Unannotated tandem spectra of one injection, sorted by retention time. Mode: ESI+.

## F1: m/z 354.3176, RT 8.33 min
349.820 [53]; 331.302 [100]; 327.183 [63]; 295.324 [46]; 253.875 [51]; 248.955 [66]; 216.922 [51]; 213.138 [47]; 172.153 [53]; 152.075 [58]; 133.975 [65]; 131.089 [46]; 125.031 [49]; 90.977 [48]

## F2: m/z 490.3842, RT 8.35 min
408.788 [18]; 291.255 [20]; 289.248 [20]; 249.209 [24]; 214.154 [77]; 206.892 [22]; 203.161 [17]; 201.148 [18]; 174.157 [30]; 173.151 [38]; 162.022 [19]; 117.092 [31]; 115.111 [100]; 115.075 [17]

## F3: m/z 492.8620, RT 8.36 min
449.376 [27]; 347.279 [23]; 328.771 [28]; 243.178 [49]; 239.151 [22]; 233.172 [25]; 215.139 [22]; 204.148 [26]; 185.134 [48]; 173.153 [54]; 117.089 [47]; 115.112 [100]; 100.085 [30]; 81.031 [30]

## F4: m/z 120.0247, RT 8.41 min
109.514 [100]; 108.517 [49]; 108.494 [72]; 106.337 [22]; 99.512 [60]

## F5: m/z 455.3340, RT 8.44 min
455.335 [100]; 452.393 [12]; 401.338 [14]; 342.814 [14]; 340.840 [12]; 314.976 [5]; 277.220 [14]; 239.234 [3]; 226.949 [12]; 222.017 [13]; 216.919 [19]; 204.881 [20]; 162.909 [15]; 92.983 [14]

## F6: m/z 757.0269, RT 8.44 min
757.026 [88]; 755.058 [43]; 754.551 [100]; 754.054 [61]; 719.488 [34]; 487.352 [21]; 301.219 [41]; 233.179 [22]; 214.157 [25]; 185.137 [26]; 173.151 [50]; 127.154 [22]; 117.121 [21]; 115.112 [43]

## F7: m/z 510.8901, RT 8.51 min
243.173 [30]; 237.987 [30]; 234.178 [32]; 233.171 [75]; 214.152 [33]; 175.130 [34]; 174.153 [53]; 173.153 [96]; 168.915 [40]; 133.081 [30]; 117.089 [32]; 115.110 [100]; 101.098 [37]; 76.073 [37]

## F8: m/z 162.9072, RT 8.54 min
146.058 [40]; 132.978 [49]; 117.957 [100]

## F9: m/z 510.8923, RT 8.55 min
349.259 [28]; 290.235 [36]; 233.175 [43]; 231.193 [68]; 193.143 [25]; 185.136 [33]; 173.153 [100]; 134.122 [26]; 125.142 [26]; 117.091 [98]; 115.112 [81]; 99.077 [29]; 86.077 [32]; 81.023 [29]

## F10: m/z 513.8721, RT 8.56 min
476.789 [15]; 372.247 [17]; 330.232 [18]; 291.223 [16]; 272.711 [18]; 243.180 [21]; 233.171 [29]; 231.196 [24]; 185.133 [15]; 175.136 [32]; 173.155 [57]; 147.012 [15]; 117.093 [29]; 115.111 [100]

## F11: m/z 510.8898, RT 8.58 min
347.296 [46]; 290.221 [46]; 272.218 [49]; 269.738 [51]; 233.177 [62]; 214.157 [87]; 212.184 [45]; 211.198 [54]; 193.143 [48]; 174.158 [67]; 173.153 [66]; 172.957 [44]; 117.091 [50]; 115.112 [100]

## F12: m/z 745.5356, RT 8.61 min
742.654 [38]; 675.528 [46]; 540.420 [41]; 508.671 [37]; 499.313 [46]; 395.197 [39]; 385.816 [43]; 330.233 [40]; 299.248 [46]; 175.135 [35]; 173.154 [100]; 161.140 [37]; 154.038 [38]; 101.098 [38]

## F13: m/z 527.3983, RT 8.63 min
525.369 [73]; 524.854 [73]; 519.380 [83]; 510.866 [68]; 497.848 [77]; 394.845 [71]; 321.865 [71]; 246.124 [100]; 241.135 [77]; 226.949 [72]; 221.135 [90]; 177.109 [72]; 133.083 [99]; 117.090 [100]

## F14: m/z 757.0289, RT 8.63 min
757.023 [56]; 755.048 [60]; 754.547 [100]; 754.041 [70]; 375.329 [36]; 332.824 [34]; 301.215 [43]; 243.177 [39]; 214.158 [43]; 181.947 [48]; 173.151 [39]; 161.089 [38]; 115.110 [53]; 115.077 [39]

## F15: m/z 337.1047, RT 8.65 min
337.108 [100]; 310.154 [23]; 303.147 [18]; 285.856 [20]; 266.187 [13]; 258.863 [23]; 242.857 [26]; 228.957 [30]; 225.120 [19]; 218.920 [15]; 190.904 [38]; 181.189 [28]; 181.152 [18]; 101.062 [33]

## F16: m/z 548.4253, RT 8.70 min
542.405 [25]; 535.427 [33]; 445.315 [41]; 413.262 [31]; 309.238 [26]; 301.212 [26]; 299.235 [28]; 243.174 [63]; 231.190 [33]; 191.173 [26]; 173.154 [100]; 117.093 [39]; 115.111 [92]; 87.903 [25]

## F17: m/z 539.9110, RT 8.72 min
290.828 [42]; 289.232 [47]; 270.223 [32]; 249.207 [68]; 233.180 [62]; 231.232 [40]; 214.153 [63]; 185.130 [42]; 175.141 [55]; 173.156 [100]; 173.113 [32]; 118.095 [35]; 117.091 [73]; 115.109 [74]

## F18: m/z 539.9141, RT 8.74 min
524.376 [18]; 405.324 [39]; 272.199 [20]; 241.197 [18]; 232.188 [31]; 231.198 [37]; 214.154 [31]; 174.158 [24]; 173.154 [100]; 147.012 [17]; 117.090 [84]; 115.112 [84]; 101.095 [25]; 93.006 [19]

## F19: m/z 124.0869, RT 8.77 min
124.087 [100]; 107.058 [14]

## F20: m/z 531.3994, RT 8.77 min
515.984 [39]; 416.810 [30]; 362.853 [33]; 294.160 [34]; 290.950 [43]; 184.888 [32]; 175.139 [66]; 174.154 [49]; 173.150 [41]; 117.094 [100]; 115.112 [32]; 115.077 [39]; 113.132 [38]; 107.969 [33]

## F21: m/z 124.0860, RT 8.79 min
124.087 [100]; 124.038 [28]; 123.096 [11]

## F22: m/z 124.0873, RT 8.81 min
124.087 [100]; 100.133 [5]

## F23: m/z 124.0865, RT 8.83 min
124.088 [100]; 124.046 [14]; 123.962 [16]; 123.900 [25]; 123.092 [20]

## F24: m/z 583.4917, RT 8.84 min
583.490 [100]; 580.943 [10]; 554.289 [13]; 538.435 [10]; 381.995 [13]; 313.282 [9]; 302.832 [10]; 272.701 [12]; 249.134 [11]; 221.138 [11]; 220.887 [10]; 184.890 [13]; 124.075 [10]; 115.107 [15]

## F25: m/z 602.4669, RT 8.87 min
602.466 [100]; 600.452 [17]; 599.522 [14]; 535.638 [13]; 469.817 [18]; 423.715 [14]; 395.738 [17]; 278.831 [12]; 233.021 [17]; 206.892 [14]; 184.887 [14]; 183.107 [14]; 130.167 [23]; 77.973 [23]

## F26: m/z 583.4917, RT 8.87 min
583.492 [100]; 581.954 [14]; 572.411 [17]; 503.662 [14]; 400.872 [15]; 251.187 [16]; 233.209 [18]; 222.141 [15]; 184.884 [15]; 177.115 [14]; 157.083 [15]; 140.067 [15]; 115.109 [14]; 80.947 [16]

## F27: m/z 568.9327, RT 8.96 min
371.235 [26]; 311.220 [25]; 272.202 [24]; 249.203 [26]; 233.176 [40]; 231.194 [35]; 214.154 [33]; 185.130 [36]; 176.135 [28]; 175.134 [53]; 173.154 [100]; 117.091 [76]; 115.111 [73]; 81.030 [26]

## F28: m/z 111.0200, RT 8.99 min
108.517 [100]; 107.011 [38]; 100.503 [35]; 99.559 [8]; 99.513 [37]; 99.254 [43]; 97.014 [40]

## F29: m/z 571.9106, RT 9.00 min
387.274 [41]; 281.216 [37]; 252.176 [35]; 243.174 [49]; 231.198 [64]; 214.155 [100]; 185.133 [71]; 175.135 [35]; 173.154 [72]; 135.103 [39]; 117.091 [83]; 115.111 [94]; 101.096 [52]; 81.030 [42]

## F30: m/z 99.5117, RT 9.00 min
97.009 [100]

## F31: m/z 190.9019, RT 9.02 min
190.904 [100]; 155.934 [29]

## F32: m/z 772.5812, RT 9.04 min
484.840 [25]; 339.245 [22]; 327.753 [23]; 299.741 [22]; 272.197 [43]; 269.720 [33]; 233.177 [36]; 203.164 [22]; 184.893 [28]; 175.135 [34]; 173.154 [68]; 115.112 [100]; 101.109 [25]; 101.096 [39]

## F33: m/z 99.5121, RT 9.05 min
99.519 [100]; 99.054 [90]

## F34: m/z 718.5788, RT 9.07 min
716.525 [25]; 715.533 [24]; 680.580 [23]; 557.518 [24]; 556.528 [100]; 538.520 [24]; 505.909 [21]; 382.749 [21]; 310.281 [21]; 282.282 [36]; 264.272 [35]; 250.233 [23]; 164.914 [20]; 80.949 [20]

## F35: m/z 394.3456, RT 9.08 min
367.209 [55]; 327.050 [48]; 322.248 [73]; 282.889 [47]; 251.171 [73]; 237.951 [47]; 226.949 [49]; 203.045 [55]; 200.861 [61]; 190.898 [40]; 189.021 [44]; 168.033 [43]; 158.962 [100]; 132.988 [66]

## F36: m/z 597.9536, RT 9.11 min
347.285 [27]; 289.255 [30]; 270.214 [27]; 243.175 [32]; 233.177 [29]; 231.198 [56]; 226.953 [27]; 214.201 [39]; 176.143 [28]; 173.152 [75]; 119.095 [30]; 117.091 [52]; 115.115 [100]; 81.031 [48]

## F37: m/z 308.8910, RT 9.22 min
292.237 [39]; 283.839 [57]; 260.895 [57]; 242.932 [43]; 230.880 [51]; 226.949 [63]; 226.877 [53]; 184.895 [40]; 170.973 [49]; 162.904 [100]; 148.929 [43]; 135.077 [58]; 90.977 [91]; 80.949 [48]

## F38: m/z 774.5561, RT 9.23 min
611.944 [36]; 405.764 [35]; 349.259 [33]; 320.967 [32]; 301.723 [33]; 299.747 [32]; 290.303 [31]; 270.218 [59]; 233.168 [73]; 231.200 [54]; 173.153 [100]; 115.111 [56]; 81.031 [32]; 76.080 [34]

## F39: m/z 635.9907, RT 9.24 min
573.421 [36]; 356.785 [44]; 310.729 [39]; 302.829 [37]; 284.810 [34]; 269.722 [39]; 255.077 [44]; 214.161 [97]; 185.144 [37]; 173.153 [41]; 122.048 [40]; 117.091 [100]; 115.112 [34]; 101.094 [53]

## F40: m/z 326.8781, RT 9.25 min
325.270 [37]; 309.245 [34]; 302.915 [35]; 279.903 [72]; 278.858 [38]; 261.896 [100]; 256.878 [35]; 233.899 [45]; 220.869 [42]; 217.886 [43]; 190.020 [43]; 160.913 [44]; 158.962 [39]; 90.975 [83]

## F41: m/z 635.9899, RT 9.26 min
561.421 [28]; 482.366 [25]; 302.827 [28]; 284.810 [32]; 269.725 [27]; 231.199 [41]; 193.147 [28]; 185.137 [26]; 175.131 [41]; 173.156 [100]; 116.115 [27]; 115.112 [50]; 115.075 [28]; 84.045 [32]

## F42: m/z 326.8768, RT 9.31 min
281.944 [34]; 280.923 [30]; 263.887 [30]; 261.893 [40]; 243.888 [35]; 239.988 [30]; 235.901 [38]; 233.893 [34]; 228.891 [38]; 215.889 [40]; 197.126 [31]; 194.866 [32]; 149.078 [54]; 90.976 [100]

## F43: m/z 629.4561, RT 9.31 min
482.685 [31]; 452.834 [29]; 299.239 [38]; 243.186 [28]; 231.193 [51]; 214.157 [32]; 185.131 [38]; 174.153 [43]; 173.155 [100]; 173.120 [27]; 145.123 [29]; 117.091 [81]; 115.113 [85]; 81.027 [43]

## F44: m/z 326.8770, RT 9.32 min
287.128 [47]; 282.892 [44]; 279.904 [38]; 270.866 [69]; 261.898 [53]; 245.884 [38]; 243.875 [44]; 237.914 [52]; 192.873 [37]; 164.868 [32]; 158.967 [100]; 148.968 [39]; 115.964 [33]; 90.977 [40]

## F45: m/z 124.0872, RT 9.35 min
124.087 [100]; 107.058 [8]

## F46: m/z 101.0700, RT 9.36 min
101.071 [100]

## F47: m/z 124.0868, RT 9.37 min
124.087 [100]; 97.089 [7]

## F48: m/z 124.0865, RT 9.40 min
124.086 [100]; 99.966 [11]

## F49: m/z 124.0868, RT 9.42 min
124.150 [2]; 124.087 [100]; 123.973 [9]; 123.092 [11]

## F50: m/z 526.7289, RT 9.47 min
510.834 [44]; 486.386 [45]; 411.775 [60]; 387.829 [49]; 383.336 [56]; 318.766 [57]; 250.881 [79]; 208.919 [71]; 208.890 [53]; 205.078 [56]; 191.902 [41]; 190.924 [59]; 190.903 [93]; 184.887 [100]

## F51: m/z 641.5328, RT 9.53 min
641.534 [100]; 639.515 [7]; 598.895 [4]; 535.386 [5]; 380.043 [4]; 334.851 [4]; 295.266 [4]; 284.809 [8]; 272.196 [5]; 243.175 [5]; 203.065 [4]; 190.020 [4]; 115.107 [5]; 90.973 [4]

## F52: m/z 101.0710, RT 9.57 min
101.073 [100]; 98.008 [30]; 94.341 [24]

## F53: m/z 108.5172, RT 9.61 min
77.264 [100]

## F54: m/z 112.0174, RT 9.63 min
109.020 [100]; 107.947 [8]

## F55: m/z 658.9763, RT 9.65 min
272.194 [46]; 269.722 [37]; 243.177 [58]; 241.200 [34]; 233.172 [50]; 231.196 [34]; 214.157 [60]; 185.137 [40]; 184.887 [32]; 175.133 [46]; 173.154 [54]; 117.091 [59]; 115.113 [100]; 99.079 [36]

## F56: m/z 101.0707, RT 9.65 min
101.071 [100]; 100.085 [23]

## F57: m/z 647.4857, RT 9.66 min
561.233 [55]; 473.924 [51]; 420.796 [49]; 410.868 [50]; 346.791 [87]; 243.171 [50]; 226.946 [61]; 216.922 [100]; 185.158 [46]; 174.149 [73]; 117.092 [40]; 116.998 [53]; 116.114 [46]; 115.108 [69]

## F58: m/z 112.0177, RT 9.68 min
108.517 [100]

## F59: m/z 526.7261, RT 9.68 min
520.627 [38]; 513.999 [31]; 510.495 [35]; 509.116 [36]; 482.781 [31]; 413.270 [42]; 405.202 [39]; 284.801 [35]; 267.295 [34]; 226.955 [34]; 206.921 [38]; 192.895 [35]; 190.900 [100]; 157.085 [35]

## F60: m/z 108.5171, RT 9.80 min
108.513 [100]

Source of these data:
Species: Homo sapiens
Acquired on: maXis
Material: skin swab, Armpit
Clinical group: healthy
Treatment: personal products before study
Time: week 0.5
Method: C18 positive ESI, maXis Q-TOF
Project: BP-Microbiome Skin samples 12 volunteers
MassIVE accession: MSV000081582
